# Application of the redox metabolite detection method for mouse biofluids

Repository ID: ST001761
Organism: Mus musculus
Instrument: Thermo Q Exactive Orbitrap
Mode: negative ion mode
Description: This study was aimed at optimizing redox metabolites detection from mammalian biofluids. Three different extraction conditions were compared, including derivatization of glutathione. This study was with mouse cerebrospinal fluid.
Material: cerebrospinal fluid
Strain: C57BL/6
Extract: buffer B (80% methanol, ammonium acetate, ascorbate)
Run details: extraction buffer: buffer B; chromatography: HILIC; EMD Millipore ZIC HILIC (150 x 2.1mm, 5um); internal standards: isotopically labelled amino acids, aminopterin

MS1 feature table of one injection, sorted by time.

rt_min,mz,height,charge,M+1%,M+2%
7.51,426.938,9.1e4,-,-,-
7.51,124.991,8.8e4,-,-,-
7.51,152.989,8.1e4,-,-,-
7.51,73.030,7.9e4,-,-,-
7.51,416.948,7.7e4,-,-,-
7.51,88.988,6.6e4,-,-,-
7.51,327.036,6.4e4,-,-,-
7.51,220.767,5.8e4,-,-,-
7.51,364.991,5.8e4,-,-,-
7.51,308.981,5.3e4,-,-,-
7.51,260.993,4.8e4,-,-,-
7.51,151.997,4.8e4,-,-,-
7.51,245.030,4.7e4,-,-,-
7.51,269.078,3.6e4,-,-,-
7.51,188.028,3.4e4,-,-,-
7.51,174.041,3.1e4,-,-,-
7.51,189.091,2.9e4,-,-,-
7.51,355.031,2.8e4,-,-,-
7.51,171.848,2.8e4,-,-,-
7.51,244.986,2.7e4,-,-,-
7.51,362.993,2.3e4,-,-,-
7.51,213.143,2.2e4,-,-,-
7.51,198.990,2.2e4,-,-,-
7.51,187.109,2.2e4,-,-,-
7.51,318.047,2.2e4,-,-,-
7.54,222.765,1.3e5,-,-,-
7.54,202.049,5.1e4,-,-,-
7.54,137.025,3.6e4,-,-,-
7.56,117.019,1.9e5,-,-,-
7.56,239.060,8.6e4,-,-,-
7.56,224.763,7.7e4,-,-,-
7.56,230.987,2.3e4,-,-,-
7.56,140.966,2.3e4,-,-,-
7.58,257.987,2.7e4,-,-,-
7.59,130.015,2.3e5,-,-,-
7.59,190.036,2.3e5,-,-,-
7.59,142.999,1.3e5,-,-,-
7.59,142.917,1.1e5,-,-,-
7.59,134.048,5.5e4,-,-,-
7.59,242.041,2.4e4,-,-,-
7.59,112.999,2.2e4,-,-,-
7.62,165.895,4.7e4,-,-,-
7.62,163.897,4.3e4,-,-,-
7.62,94.978,3.3e4,-,-,-
7.62,254.933,2.8e4,-,-,-
7.62,161.046,2.8e4,-,-,-
7.62,199.000,2.6e4,-,-,-
7.62,167.038,2.4e4,-,-,-
7.64,272.944,2.1e5,-,-,-
7.64,257.981,1.8e5,-,-,-
7.64,254.882,1.7e5,-,-,-
7.64,252.884,1.5e5,-,-,-
7.64,140.919,1.4e5,-,-,-
7.64,178.815,1.2e5,-,-,-
7.64,182.825,1.1e5,-,-,-
7.64,96.977,8.4e4,-,-,-
7.64,123.902,8.3e4,-,-,-
7.64,176.817,7.2e4,-,-,-
7.64,332.860,5.8e4,-,-,-
7.64,232.925,5.4e4,-,-,-
7.64,180.813,5.3e4,-,-,-
7.64,224.940,5.2e4,-,-,-
7.64,330.862,4.8e4,-,-,-
7.64,269.944,4.7e4,-,-,-
7.64,220.008,4.7e4,-,-,-
7.64,426.938,4.2e4,-,-,-
7.64,124.040,3.6e4,-,-,-
7.64,274.917,3.4e4,-,-,-
7.64,164.981,3.3e4,-,-,-
7.64,276.915,3.3e4,-,-,-
7.64,331.029,3.1e4,-,-,-
7.64,298.943,2.7e4,-,-,-
7.64,308.981,2.7e4,-,-,-
7.64,260.992,2.3e4,-,-,-
7.66,306.985,2.1e5,-,-,-
7.66,270.946,2.0e5,-,-,-
7.66,259.984,2.7e4,-,-,-
7.67,267.946,4.8e4,-,-,-
7.67,226.938,4.1e4,-,-,-
7.67,180.926,3.6e4,-,-,-
7.67,152.989,3.2e4,-,-,-
7.67,157.014,3.1e4,-,-,-
7.67,246.898,3.1e4,-,-,-
7.67,234.158,2.5e4,-,-,-
7.67,125.900,2.5e4,-,-,-
7.67,252.935,2.3e4,-,-,-
7.67,313.165,2.3e4,-,-,-
7.69,302.007,5.3e4,-,-,-
7.69,185.119,3.4e4,-,-,-
7.69,86.025,2.4e4,-,-,-
7.69,183.103,2.3e4,-,-,-
7.72,96.978,1.0e5,-,-,-
7.72,184.823,5.5e4,-,-,-
7.72,230.968,5.0e4,-,-,-
7.72,93.019,3.8e4,-,-,-
7.72,374.870,3.0e4,-,-,-
7.74,247.994,5.2e4,-,-,-
7.74,98.967,2.3e5,-,-,-
7.74,94.925,1.9e5,-,-,-
7.74,117.019,1.7e5,-,-,-
7.74,99.009,1.5e5,-,-,-
7.74,376.867,4.1e4,-,-,-
7.74,172.143,3.9e4,-,-,-
7.74,243.051,3.0e4,-,-,-
7.74,305.953,2.9e4,-,-,-
7.74,131.072,2.7e4,-,-,-
7.77,208.935,1.8e5,-,-,-
7.77,268.801,8.9e4,-,-,-
7.77,210.932,7.8e4,-,-,-
7.77,200.020,7.3e4,-,-,-
7.77,198.041,7.0e4,-,-,-
7.77,198.005,5.3e4,-,-,-
7.77,136.863,5.2e4,-,-,-
7.77,259.985,4.9e4,-,-,-
7.77,329.923,4.9e4,-,-,-
7.77,260.993,4.2e4,-,-,-
7.77,426.938,4.1e4,-,-,-
7.77,139.015,3.6e4,-,-,-
7.77,531.944,3.3e4,-,-,-
7.77,416.948,3.2e4,-,-,-
7.77,364.992,3.1e4,-,-,-
7.77,184.986,3.1e4,-,-,-
7.77,144.030,2.8e4,-,-,-
7.77,311.912,2.8e4,-,-,-
7.77,157.014,2.7e4,-,-,-
7.77,353.993,2.6e4,-,-,-
7.77,224.980,2.6e4,-,-,-
7.77,276.988,2.4e4,-,-,-
7.77,343.032,2.4e4,-,-,-
7.77,273.026,2.2e4,-,-,-
7.79,215.033,2.0e5,-,-,-
7.79,138.876,1.9e5,-,-,-
7.79,111.009,1.5e5,-,-,-
7.79,330.920,1.5e5,1,26,45
7.79,124.988,1.5e5,-,-,-
7.79,312.909,9.2e4,1,24,37
7.79,258.983,8.4e4,-,-,-
7.79,217.030,8.1e4,-,-,-
7.79,150.887,7.9e4,-,-,-
7.79,128.892,6.9e4,-,-,-
7.79,140.873,6.8e4,-,-,-
7.79,256.060,6.4e4,-,-,-
7.79,266.804,6.3e4,-,-,-
7.79,270.798,6.3e4,-,-,-
7.79,180.827,6.3e4,-,-,-
7.79,276.932,6.2e4,-,-,-
7.79,300.009,6.1e4,-,-,-
7.79,127.004,6.1e4,-,-,-
7.79,286.912,5.9e4,-,-,-
7.79,146.018,5.0e4,-,-,-
7.79,231.015,4.8e4,-,-,-
7.79,176.028,4.5e4,-,-,-
7.79,285.073,4.1e4,-,-,-
7.79,248.945,4.0e4,-,-,-
7.79,144.002,3.9e4,-,-,-
7.79,149.010,3.8e4,-,-,-
7.79,224.084,3.4e4,-,-,-
7.79,263.041,3.4e4,-,-,-
7.79,196.834,3.2e4,-,-,-
7.79,168.031,3.1e4,-,-,-
7.79,328.169,2.8e4,-,-,-
7.79,226.036,2.7e4,-,-,-
7.79,314.749,2.6e4,-,-,-
7.79,336.899,2.6e4,-,-,-
7.79,319.049,2.4e4,-,-,-
7.79,272.795,2.3e4,-,-,-
7.79,105.056,2.3e4,-,-,-
7.79,162.041,2.2e4,-,-,-
7.81,312.751,2.4e4,-,-,-
7.82,317.033,2.0e5,1,12,-
7.82,136.878,1.9e5,-,-,-
7.82,323.080,1.6e5,1,10,-
7.82,103.004,1.4e5,-,-,-
7.82,350.074,1.3e5,1,16,-
7.82,152.884,1.0e5,-,-,-
7.82,146.867,7.4e4,-,-,-
7.82,144.870,7.2e4,-,-,-
7.82,182.010,6.6e4,-,-,-
7.82,287.052,5.9e4,-,-,-
7.82,296.053,5.6e4,-,-,-
7.82,210.843,5.1e4,-,-,-
7.82,133.015,5.1e4,-,-,-
7.82,142.015,4.7e4,-,-,-
7.82,246.947,4.1e4,-,-,-
7.82,223.025,3.9e4,-,-,-
7.82,208.986,3.7e4,-,-,-
7.82,230.031,3.5e4,-,-,-
7.82,232.047,3.4e4,-,-,-
7.82,154.881,3.2e4,-,-,-
7.82,170.010,3.1e4,-,-,-
7.82,262.784,3.0e4,-,-,-
7.82,220.147,3.0e4,-,-,-
7.82,226.013,2.9e4,-,-,-
7.82,346.892,2.9e4,-,-,-
7.82,288.909,2.8e4,-,-,-
7.82,168.019,2.5e4,-,-,-
7.82,126.020,2.5e4,-,-,-
7.82,283.030,2.2e4,-,-,-
7.84,307.048,2.2e5,1,15,-
7.84,334.992,7.5e4,-,-,-
7.84,316.982,7.4e4,-,-,-
7.84,306.052,6.4e4,-,-,-
7.84,383.028,5.0e4,-,-,-
7.84,238.936,1.2e5,-,-,-
7.84,71.014,8.9e4,-,-,-
7.84,322.084,4.5e4,-,-,-
7.84,130.890,4.2e4,-,-,-
7.84,212.840,3.3e4,-,-,-
7.84,126.904,3.2e4,-,-,-
7.84,298.058,2.3e4,-,-,-
7.84,249.049,2.2e4,-,-,-
7.87,238.008,1.3e5,-,-,-
7.87,250.145,6.1e4,-,-,-
7.87,116.983,3.8e4,-,-,-
7.87,350.965,3.7e4,-,-,-
7.87,316.037,3.3e4,-,-,-
7.87,240.003,2.6e4,-,-,-
7.87,279.001,2.6e4,-,-,-
7.87,382.031,2.5e4,-,-,-
7.87,279.092,2.2e4,-,-,-
7.89,162.839,2.3e5,-,-,-
7.89,216.954,2.1e5,-,-,-
7.89,257.982,1.4e5,-,-,-
7.89,248.046,1.2e5,-,-,-
7.89,164.837,7.8e4,-,-,-
7.89,145.051,5.5e4,-,-,-
7.89,325.041,5.1e4,-,-,-
7.89,310.904,4.2e4,-,-,-
7.89,260.993,3.6e4,-,-,-
7.89,279.024,3.2e4,-,-,-
7.89,308.907,3.0e4,-,-,-
7.89,386.974,2.5e4,-,-,-
7.89,382.967,2.3e4,-,-,-
7.92,236.938,1.4e5,-,-,-
7.92,279.020,8.1e4,-,-,-
7.92,154.015,6.4e4,-,-,-
7.92,279.009,5.4e4,-,-,-
7.92,279.097,4.6e4,-,-,-
7.92,96.922,4.4e4,-,-,-
7.92,185.082,4.3e4,-,-,-
7.92,422.081,4.0e4,-,-,-
7.92,296.963,4.0e4,-,-,-
7.92,279.104,3.6e4,-,-,-
7.92,246.928,3.3e4,-,-,-
7.92,327.058,2.8e4,-,-,-
7.92,331.012,2.8e4,-,-,-
7.92,359.072,2.6e4,-,-,-
7.94,279.068,9.1e4,-,-,-
7.94,278.088,3.7e4,-,-,-
7.94,278.071,2.8e4,-,-,-
7.94,214.957,1.8e5,-,-,-
7.94,303.059,1.4e5,-,-,-
7.94,152.996,1.0e5,-,-,-
7.94,503.010,5.5e4,-,-,-
7.94,307.989,4.3e4,-,-,-
7.94,244.930,4.2e4,-,-,-
7.94,386.050,4.0e4,-,-,-
7.94,486.109,4.0e4,-,-,-
7.94,277.145,3.2e4,-,-,-
7.94,239.202,2.9e4,-,-,-
7.94,645.054,2.8e4,-,-,-
7.97,211.002,1.4e5,-,-,-
7.97,164.039,7.3e4,-,-,-
7.97,246.057,7.3e4,-,-,-
7.97,227.072,5.5e4,-,-,-
7.97,321.045,5.0e4,-,-,-
7.97,366.982,3.3e4,-,-,-
7.97,231.015,2.9e4,-,-,-
7.97,617.076,2.6e4,-,-,-
7.97,510.031,2.6e4,-,-,-
7.99,161.026,2.1e5,-,-,-
7.99,279.032,2.0e5,-,-,-
7.99,261.150,1.2e5,-,-,-
7.99,143.072,1.1e5,-,-,-
7.99,278.073,1.1e5,-,-,-
7.99,329.014,1.0e5,-,-,-
7.99,166.054,8.2e4,-,-,-
7.99,252.945,7.6e4,-,-,-
7.99,72.993,4.9e4,-,-,-
7.99,437.073,4.8e4,-,-,-
7.99,352.012,4.5e4,-,-,-
7.99,260.041,4.3e4,-,-,-
7.99,426.938,4.3e4,-,-,-
8.02,509.027,1.2e5,-,-,-
8.02,278.072,1.2e5,-,-,-
8.02,279.179,6.7e4,-,-,-
8.02,452.072,6.6e4,1,13,-
8.02,334.047,6.4e4,-,-,-
8.02,228.205,4.3e4,-,-,-
8.02,468.978,3.8e4,-,-,-
8.02,346.118,3.8e4,-,-,-
8.02,639.057,3.7e4,-,-,-
8.02,459.327,3.5e4,-,-,-
8.04,138.020,1.4e5,-,-,-
8.04,315.020,1.3e5,-,-,-
8.04,431.051,1.2e5,-,-,-
8.04,199.805,1.2e5,-,-,-
8.04,459.055,8.2e4,-,-,-
8.04,90.028,8.2e4,-,-,-
8.04,357.031,5.6e4,-,-,-
8.04,287.038,5.4e4,-,-,-
8.04,344.992,5.4e4,-,-,-
8.04,331.011,4.0e4,-,-,-
8.07,295.013,1.9e5,-,-,-
8.07,445.052,1.3e5,1,9,-
8.07,278.073,1.1e5,-,-,-
8.07,118.023,6.2e4,-,-,-
8.07,340.204,5.9e4,-,-,-
8.07,226.996,4.6e4,-,-,-
8.07,625.062,4.4e4,-,-,-
8.09,429.074,1.3e5,-,-,-
8.09,87.009,1.9e5,-,-,-
8.09,170.053,1.8e5,-,-,-
8.09,309.023,1.6e5,-,-,-
8.09,609.089,1.1e5,1,13,-
8.09,295.026,9.3e4,-,-,-
8.09,250.145,5.5e4,-,-,-
8.09,245.043,5.4e4,-,-,-
8.09,358.994,5.3e4,-,-,-
8.09,423.077,4.6e4,-,-,-
8.09,503.011,4.2e4,-,-,-
8.09,280.237,3.9e4,-,-,-
8.12,71.014,2.3e5,-,-,-
8.12,314.027,2.3e5,1,32,-
8.12,195.811,2.1e5,-,-,-
8.12,99.009,2.1e5,-,-,-
8.12,157.037,2.0e5,-,-,-
8.12,396.961,1.9e5,-,-,-
8.12,272.071,1.8e5,-,-,-
8.12,160.842,1.7e5,-,-,-
8.12,194.997,1.2e5,-,-,-
8.12,269.249,1.1e5,-,-,-
8.12,309.064,8.2e4,-,-,-
8.12,301.035,5.6e4,-,-,-
8.12,283.013,5.5e4,-,-,-
8.12,307.989,5.0e4,-,-,-
8.12,356.027,4.7e4,-,-,-
8.12,467.043,4.6e4,-,-,-
8.13,603.071,7.6e4,-,-,-
8.14,132.868,2.1e5,-,-,-
8.14,335.044,1.9e5,-,-,-
8.14,257.982,9.6e4,-,-,-
8.14,587.094,9.2e4,-,-,-
8.14,252.945,9.1e4,-,-,-
8.14,334.047,8.5e4,-,-,-
8.14,396.973,7.1e4,-,-,-
8.14,667.048,6.1e4,-,-,-
8.14,267.233,6.0e4,-,-,-
8.14,511.025,5.8e4,-,-,-
8.14,383.028,5.3e4,-,-,-
8.14,661.032,4.7e4,-,-,-
8.14,308.906,4.4e4,-,-,-
8.14,486.110,4.2e4,-,-,-
8.14,392.004,3.8e4,-,-,-
8.14,430.077,3.2e4,-,-,-
8.16,353.005,1.2e5,-,-,-
8.17,326.188,9.4e4,-,-,-
8.17,279.028,8.8e4,-,-,-
8.17,279.015,6.7e4,-,-,-
8.17,397.024,6.7e4,-,-,-
8.17,228.206,5.7e4,-,-,-
8.17,340.205,5.6e4,-,-,-
8.17,278.078,5.4e4,-,-,-
8.17,349.040,4.6e4,-,-,-
8.17,305.050,3.6e4,-,-,-
8.19,143.072,9.1e4,-,-,-
8.19,408.968,8.2e4,-,-,-
8.19,410.964,5.6e4,-,-,-
8.19,168.013,4.9e4,-,-,-
8.19,169.087,4.6e4,-,-,-
8.19,174.013,4.4e4,-,-,-
8.19,487.034,4.2e4,-,-,-
8.19,296.963,4.1e4,-,-,-
8.19,402.951,3.7e4,-,-,-
8.19,566.988,3.7e4,-,-,-
8.19,310.904,3.5e4,-,-,-
8.19,279.019,3.3e4,-,-,-
8.19,241.145,3.3e4,-,-,-
8.19,305.213,3.1e4,-,-,-
8.19,624.948,3.1e4,-,-,-
8.19,517.013,2.6e4,-,-,-
8.19,350.965,2.5e4,-,-,-
8.19,241.001,2.2e4,-,-,-
8.21,250.947,9.6e4,-,-,-
8.22,110.025,1.7e5,-,-,-
8.22,80.965,1.4e5,-,-,-
8.22,103.999,5.4e4,-,-,-
8.22,137.025,4.0e4,-,-,-
8.22,309.015,3.9e4,-,-,-
8.22,225.186,2.9e4,-,-,-
8.22,283.257,2.8e4,-,-,-
8.22,568.985,2.7e4,-,-,-
8.22,111.020,2.7e4,-,-,-
8.22,562.967,2.5e4,-,-,-
8.22,299.045,2.4e4,-,-,-
8.24,135.043,9.2e4,-,-,-
8.24,154.015,6.1e4,-,-,-
8.24,287.039,5.6e4,-,-,-
8.24,227.072,5.0e4,-,-,-
8.24,190.036,4.8e4,-,-,-
